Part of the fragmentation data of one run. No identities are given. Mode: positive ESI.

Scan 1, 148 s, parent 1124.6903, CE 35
994.5789(619)
995.6924(696)
1037.5851(318)
1038.6902(482)
1065.6382(9023)
1066.6672(10000)
1095.6327(381)
1096.6228(442)
1105.6697(2086)
1106.6436(2800)

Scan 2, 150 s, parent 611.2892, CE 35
195.0976(1453)
366.2096(1182)
397.2195(4341)
398.2133(9658)
399.2612(2440)
437.2068(1328)
448.2673(4331)
449.2426(10000)
450.2964(2734)
578.2117(2905)

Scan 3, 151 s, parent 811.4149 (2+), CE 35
666.1273(1307)
680.0985(5010)
680.9421(913)
722.6691(1223)
736.5945(10000)
737.4493(1825)
788.2038(1926)
793.1592(659)
1164.5609(1439)
1165.5974(1107)

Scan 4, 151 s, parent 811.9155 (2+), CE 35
666.5436(1013)
680.2440(4888)
681.0488(1974)
722.8535(1068)
736.7861(10000)
737.5128(3940)
788.5928(2296)
1066.5004(815)
1165.5398(1879)
1222.5009(789)

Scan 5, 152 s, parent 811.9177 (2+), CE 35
666.7097(894)
680.3378(4036)
681.0813(1245)
722.8290(860)
736.9655(10000)
788.4374(1354)
789.1060(681)
793.7575(811)
1165.5614(1362)
1222.5627(626)

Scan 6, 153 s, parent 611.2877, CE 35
195.1601(1262)
366.1515(1071)
397.3470(3794)
398.2748(7974)
399.2615(2573)
437.2332(1326)
448.2185(4233)
449.2654(10000)
450.2943(3010)
578.2543(2925)

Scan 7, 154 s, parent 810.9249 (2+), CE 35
665.8455(806)
666.4880(799)
680.0079(4956)
722.4238(1240)
736.5181(10000)
737.4084(1398)
788.0980(2251)
1164.5562(1453)
1165.6650(1083)
1221.5898(941)

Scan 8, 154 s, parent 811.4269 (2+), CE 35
666.1254(1283)
680.2274(4858)
680.9734(1854)
722.7726(1583)
736.6846(10000)
737.4883(2656)
788.2526(2096)
793.8586(1238)
1164.6039(931)
1165.6165(1776)

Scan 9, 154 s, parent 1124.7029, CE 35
994.6155(739)
995.6265(687)
1037.6317(320)
1038.7163(333)
1065.6211(10000)
1066.6459(10000)
1095.6265(342)
1096.6932(323)
1105.6797(2352)
1106.6289(2358)

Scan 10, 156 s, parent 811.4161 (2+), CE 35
666.4737(696)
680.0854(4497)
681.0511(959)
722.7103(1090)
736.6379(10000)
737.4782(1957)
788.2448(1625)
1065.4264(734)
1164.4923(1187)
1165.5189(1134)

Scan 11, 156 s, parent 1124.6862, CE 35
994.4979(383)
995.5596(919)
1037.8246(234)
1038.6813(334)
1065.6483(5283)
1066.6067(10000)
1096.6885(454)
1105.8530(1615)
1106.6866(2257)

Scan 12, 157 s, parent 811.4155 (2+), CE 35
666.0428(1052)
680.1168(5083)
681.0754(651)
722.6722(1036)
736.6108(10000)
737.4921(2122)
788.1868(2000)
793.2407(656)
1164.5991(1554)
1165.6226(1306)

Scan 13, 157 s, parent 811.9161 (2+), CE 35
666.5596(989)
680.2801(3521)
681.0372(1316)
722.7952(812)
736.9798(10000)
788.5234(1711)
794.0646(642)
1066.5259(607)
1164.5547(643)
1165.5699(1508)

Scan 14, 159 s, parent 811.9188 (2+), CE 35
666.3959(1026)
680.2122(3191)
680.9473(1886)
722.7232(741)
736.9342(10000)
737.9899(988)
788.6023(1718)
793.7007(774)
1165.5972(1285)
1166.5833(624)

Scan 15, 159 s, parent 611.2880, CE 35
195.0827(1204)
397.3083(3835)
398.3002(9316)
399.2820(3188)
437.1852(1393)
448.1870(4001)
449.2084(10000)
450.1802(3757)
578.2433(2620)
579.3336(1283)

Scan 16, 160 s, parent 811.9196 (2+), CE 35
666.2231(1466)
680.2283(4507)
681.0204(4324)
722.7367(1322)
723.6054(1371)
736.7571(8813)
737.4977(10000)
788.6764(2881)
1165.6112(2250)
1166.5291(1581)

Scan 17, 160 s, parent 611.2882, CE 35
195.0970(1097)
366.2386(1164)
397.2487(4089)
398.2415(8062)
399.3164(2935)
448.2479(4187)
449.2446(10000)
450.2454(3533)
578.2230(2040)
579.2493(1427)

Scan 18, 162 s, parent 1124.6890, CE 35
994.5554(690)
995.6930(695)
1037.6848(429)
1038.6694(418)
1065.6251(9897)
1066.5953(10000)
1095.6006(334)
1096.7134(439)
1105.6732(2244)
1106.6992(2476)

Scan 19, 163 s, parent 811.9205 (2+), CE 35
666.4476(2136)
680.4441(7646)
681.4492(1092)
722.8148(1003)
736.7608(10000)
737.4852(8774)
788.2792(1188)
788.9666(2542)
1165.6207(2009)
1166.5959(1346)

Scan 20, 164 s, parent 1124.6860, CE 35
863.4740(251)
994.5901(564)
995.6193(706)
1038.7021(356)
1065.6641(7153)
1066.6086(10000)
1095.6353(256)
1096.7715(356)
1105.6818(1705)
1106.6635(2556)

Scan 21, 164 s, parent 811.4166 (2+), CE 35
666.2432(1357)
680.3118(5723)
722.9736(1469)
728.1223(800)
736.7397(10000)
737.4604(3643)
788.4676(2462)
1164.5651(845)
1165.5806(1315)
1222.5503(814)

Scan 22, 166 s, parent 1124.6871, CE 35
994.5023(716)
995.6404(652)
1037.6954(384)
1038.6116(365)
1065.7094(10000)
1066.6455(8433)
1095.5853(329)
1096.6545(362)
1105.6213(2434)
1106.6487(2068)

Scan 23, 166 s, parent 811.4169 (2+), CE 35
666.5754(1104)
679.9373(2620)
680.5521(3364)
722.7060(2119)
736.7048(10000)
737.5048(2571)
788.6775(1698)
793.5885(764)
1164.5449(859)
1165.5820(1315)

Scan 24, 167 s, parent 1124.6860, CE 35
994.6332(732)
995.7589(645)
1037.6753(315)
1038.6843(414)
1065.6797(8643)
1066.6599(10000)
1095.6349(325)
1096.6482(305)
1105.7184(2047)
1106.6523(2632)

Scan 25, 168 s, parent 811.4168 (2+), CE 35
666.0635(1232)
679.8422(2217)
680.4866(2764)
722.7812(1306)
736.6266(10000)
737.4594(1877)
788.2071(1615)
793.6462(750)
1164.5437(1526)
1165.5853(1119)

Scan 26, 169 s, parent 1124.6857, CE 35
994.5398(381)
995.6382(620)
1038.5985(332)
1065.6650(5449)
1066.6409(10000)
1096.7183(332)
1105.6193(1171)
1106.6934(2351)

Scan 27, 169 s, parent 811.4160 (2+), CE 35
666.2798(1528)
679.7790(1467)
680.4437(4731)
722.9681(1069)
736.7752(10000)
737.4704(3516)
788.5462(2812)
793.7580(1224)
1165.5765(2042)
1222.6458(1028)

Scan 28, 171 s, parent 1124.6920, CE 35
994.6134(822)
995.6152(564)
1037.6487(285)
1038.5946(340)
1065.6804(10000)
1066.6509(8838)
1095.5955(406)
1096.6554(274)
1105.6584(2181)
1106.6462(2430)

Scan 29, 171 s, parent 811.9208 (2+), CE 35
666.3034(1250)
680.2726(4490)
681.0314(1772)
722.8342(1412)
736.8042(10000)
737.5110(4001)
788.3624(1694)
789.0639(1122)
793.6227(1091)
1165.5383(2006)

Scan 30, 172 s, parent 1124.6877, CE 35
994.6393(665)
995.6071(647)
1037.6044(263)
1038.6578(468)
1065.6768(7920)
1066.6504(10000)
1095.6267(236)
1096.7311(322)
1105.6591(1797)
1106.6625(2489)

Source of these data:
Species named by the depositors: Brassica oleracea var. capitata
MS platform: LTQ-FT (Thermo Fisher Scientific)
Run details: cultivar: Hatukoi; tissue: leaf; organism: Brassica oleracea var. capitata
Project: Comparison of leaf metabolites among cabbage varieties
